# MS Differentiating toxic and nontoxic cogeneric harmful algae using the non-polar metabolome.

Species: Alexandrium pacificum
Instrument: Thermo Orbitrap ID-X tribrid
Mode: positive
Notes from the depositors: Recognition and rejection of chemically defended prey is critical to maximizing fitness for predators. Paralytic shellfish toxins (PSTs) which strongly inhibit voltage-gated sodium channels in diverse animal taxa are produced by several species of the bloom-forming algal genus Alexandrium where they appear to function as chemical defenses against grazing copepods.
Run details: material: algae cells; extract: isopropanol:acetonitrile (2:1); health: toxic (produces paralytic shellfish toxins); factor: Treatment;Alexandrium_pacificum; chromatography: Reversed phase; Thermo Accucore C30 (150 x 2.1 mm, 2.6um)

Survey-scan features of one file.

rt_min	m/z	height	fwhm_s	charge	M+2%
4.05	656.525	1.1e6	5	1	-
4.05	688.551	6.2e5	4	1	-
4.06	631.491	1.8e6	8	1	-
4.06	628.551	1.4e6	7	1	11
4.06	590.478	6.4e5	7	1	-
4.07	760.557	1.2e6	8	1	-
4.07	640.494	1.0e6	7	1	-
4.07	852.635	1.0e6	4	1	18
4.08	1194.818	9.5e5	4	1	33
4.08	682.598	6.2e5	7	1	-
4.09	817.510	2.0e6	4	1	15
4.09	1641.130	1.2e6	3	1	43
4.09	752.604	1.0e6	5	1	-
4.09	1607.077	8.5e5	3	1	42
4.09	710.629	6.6e5	4	-	-
4.10	674.536	2.3e6	5	-	-
4.10	604.494	2.1e6	4	1	10
4.10	840.587	9.8e5	4	1	-
4.10	173.448	7.1e5	8	-	-
4.10	702.567	6.3e5	6	-	-
4.10	1624.103	6.1e5	3	1	43
4.10	532.436	5.5e5	5	1	-
4.10	823.589	5.4e5	7	-	-
4.11	609.509	3.0e6	6	1	9
4.11	591.498	1.1e6	6	1	-
4.11	648.520	8.4e5	11	1	50
4.11	924.692	6.2e5	7	1	-
4.11	684.523	6.2e5	3	-	-
4.12	1499.046	1.7e6	4	1	48
4.13	696.614	1.6e6	7	1	-
4.13	359.258	1.2e6	4	1	-
4.13	669.488	1.0e6	3	1	-
4.13	675.539	8.7e5	4	-	-
4.13	385.274	7.9e5	4	1	-
4.13	701.550	7.1e5	4	1	-
4.13	451.462	6.3e5	4	1	-
4.14	687.498	3.3e6	4	1	14
4.14	731.536	2.2e6	5	1	-
4.14	1395.971	1.5e6	4	1	54
4.14	788.619	5.8e5	4	1	-
4.14	794.578	2.3e6	4	-	-
4.14	752.544	1.3e6	6	1	-
4.14	588.499	1.1e6	5	1	-
4.14	780.562	9.3e5	3	1	-
4.14	949.569	9.1e5	4	1	-
4.14	706.504	8.0e5	4	1	36
4.14	570.488	6.7e5	3	1	-
4.14	692.525	6.1e5	5	1	-
4.14	716.525	5.6e5	4	1	-
4.15	367.336	1.0e6	4	1	-
4.15	652.551	8.5e5	6	1	-
4.15	725.454	7.9e5	5	1	-
4.15	778.560	5.7e5	6	1	-
4.15	1482.064	5.6e5	3	1	67
4.15	1322.959	5.4e5	4	-	-
4.16	658.541	1.5e6	9	-	-
4.16	778.547	9.4e5	4	1	-
4.16	613.483	8.5e5	4	1	-
4.16	764.523	6.7e5	4	-	-
4.16	672.520	6.2e5	5	-	-
4.16	680.582	5.6e5	6	1	-
4.18	714.588	1.3e6	9	-	-
4.18	800.528	9.6e5	4	1	-
4.18	416.373	5.6e5	9	1	-
4.19	930.645	1.7e6	4	1	19
4.19	764.625	1.0e6	4	1	8
4.19	790.538	5.7e5	6	1	-
4.20	425.447	2.7e6	4	1	-
4.20	1000.724	1.6e6	4	1	23
4.20	958.677	1.3e6	4	1	27
4.20	1014.739	1.1e6	4	1	27
4.20	512.551	1.1e6	5	1	-
4.20	700.551	6.9e5	8	-	-
4.20	526.567	6.7e5	4	1	-
4.21	628.494	3.2e6	6	1	-
4.21	602.478	2.1e6	6	1	-
4.21	780.596	7.5e5	4	1	12
4.21	607.433	5.5e5	3	1	-
4.22	764.544	7.3e5	6	1	-
4.22	633.449	6.7e5	4	1	-
4.23	635.465	1.9e6	8	1	13
4.23	664.551	6.4e5	5	1	-
4.23	560.467	6.4e5	6	1	-
4.24	766.583	7.9e5	4	1	-
4.24	659.544	6.8e5	9	-	-
4.25	576.499	1.6e6	4	1	-
4.25	636.520	1.2e6	4	1	-
4.25	1297.955	6.0e5	3	1	45
4.25	632.525	9.8e5	7	-	-
4.26	625.552	1.7e6	4	1	11
4.26	802.619	1.5e6	4	1	14
4.26	784.630	1.2e6	5	-	-
4.26	1271.940	1.2e6	5	1	43
4.26	587.467	1.2e6	4	-	-
4.26	924.692	6.8e5	6	-	-
4.26	790.640	6.5e5	4	1	-
4.26	753.468	6.1e5	6	1	-
4.26	715.591	6.0e5	9	1	-
4.26	569.457	5.7e5	5	1	-
4.27	609.449	2.5e6	5	1	13
4.27	335.258	2.4e6	4	1	-
4.27	645.488	1.8e6	4	1	6
4.27	798.609	7.1e5	4	1	-
4.28	775.533	3.4e6	4	1	13
4.28	707.536	1.9e6	6	1	-
4.28	701.454	1.6e6	5	1	16
4.28	385.274	5.8e5	4	-	-
4.28	724.532	5.6e5	5	1	-
4.29	1347.971	3.1e6	4	1	46
4.29	785.633	7.7e5	4	-	-
4.30	690.507	3.4e6	4	1	9
4.30	810.573	1.2e6	3	1	13
4.30	711.566	6.6e5	5	-	-
4.31	651.567	3.5e6	6	1	-
4.31	970.683	2.8e6	4	1	18
4.31	768.635	2.1e6	4	1	19
4.31	1352.041	7.5e5	3	1	41
4.31	827.599	6.0e5	3	1	-
4.33	436.342	1.1e6	15	1	-
4.33	694.505	1.0e6	4	-	-
4.34	717.581	6.1e5	4	1	-
4.35	633.524	1.7e6	3	1	-
4.36	675.571	2.2e6	4	1	-
4.36	689.586	1.5e6	3	1	-
4.36	602.514	5.6e5	7	-	-
4.36	720.599	5.2e5	4	1	-
4.36	828.635	1.8e6	3	1	15
4.36	718.541	9.1e5	5	1	-
4.36	708.520	6.5e5	6	1	-
4.37	1402.057	1.3e6	3	1	47
4.37	534.452	9.9e5	7	1	-
4.37	636.556	6.5e5	3	-	-
4.37	744.556	5.6e5	6	-	-
4.37	604.530	5.6e5	6	-	-
4.37	756.556	5.4e5	4	-	-
4.38	757.552	3.9e6	6	1	-
4.38	677.583	2.4e6	5	1	12
4.38	800.619	1.2e6	5	1	-
4.38	762.573	8.6e5	4	1	-
4.38	815.638	5.7e5	6	1	-
4.38	563.486	5.5e5	4	-	-
4.39	1448.003	3.5e6	4	1	56
4.39	706.541	3.5e6	4	1	14
4.39	1443.048	1.9e6	3	1	52
4.39	715.566	1.5e6	5	1	24
4.39	371.316	1.1e6	17	-	-
4.39	786.603	6.5e5	4	1	-
4.40	695.504	2.1e6	4	1	18
4.40	579.510	1.0e6	5	1	-
4.40	935.553	9.9e5	4	1	-
4.40	173.448	8.3e5	4	-	-
4.40	829.581	5.7e5	3	-	-
4.41	894.682	3.5e6	4	1	19
4.41	751.470	1.8e6	8	1	18
4.41	509.504	1.4e6	3	1	-
4.41	698.539	9.0e5	4	1	-
4.41	626.536	8.7e5	9	1	-
4.41	642.509	7.5e5	5	-	-
4.41	592.650	7.2e5	4	1	-
4.41	596.609	6.5e5	4	-	-
4.41	774.548	6.4e5	4	-	-
4.41	803.484	5.7e5	8	1	-
4.41	540.535	5.6e5	7	-	-
4.42	614.481	4.1e6	5	1	12
4.42	563.467	2.5e6	6	1	-
4.42	1297.956	2.1e6	6	1	-
4.42	1002.739	1.8e6	5	1	19
4.42	1303.021	1.2e6	4	1	-
4.42	701.586	1.1e6	4	-	-
4.42	659.539	1.1e6	5	1	-
4.42	814.635	1.0e6	7	-	-
4.42	1016.755	1.0e6	5	1	33
4.42	674.536	9.7e5	8	1	-
4.42	610.625	5.5e5	4	-	-
4.43	605.525	2.9e6	10	-	-
4.43	545.456	1.9e6	6	1	-
4.43	608.525	1.7e6	6	1	-
4.43	1325.003	1.2e6	4	1	42
4.43	635.572	1.0e6	4	1	-
4.43	677.619	1.0e6	4	-	-
4.43	715.602	7.7e5	4	1	-
4.43	692.630	5.3e5	4	-	-
4.44	960.692	9.6e5	4	1	-
4.44	594.509	7.1e5	3	1	-
4.44	965.600	6.9e5	7	1	-
4.44	558.488	5.3e5	7	-	-
4.46	650.583	9.3e5	4	-	-
4.46	1299.963	8.2e5	6	-	-
4.46	702.589	6.0e5	5	-	-
4.46	1072.699	5.9e5	5	1	-
4.46	716.523	5.3e5	5	1	-
4.47	766.560	3.9e6	5	1	11
4.47	1147.909	3.0e6	4	1	44
4.47	1174.956	1.5e6	4	1	28
4.47	733.645	1.5e6	5	1	16
4.47	627.507	1.3e6	5	1	-
4.47	289.216	1.3e6	10	-	-
4.47	606.529	1.2e6	10	1	-
4.47	1180.021	1.1e6	4	1	30
4.47	562.483	1.1e6	5	-	-
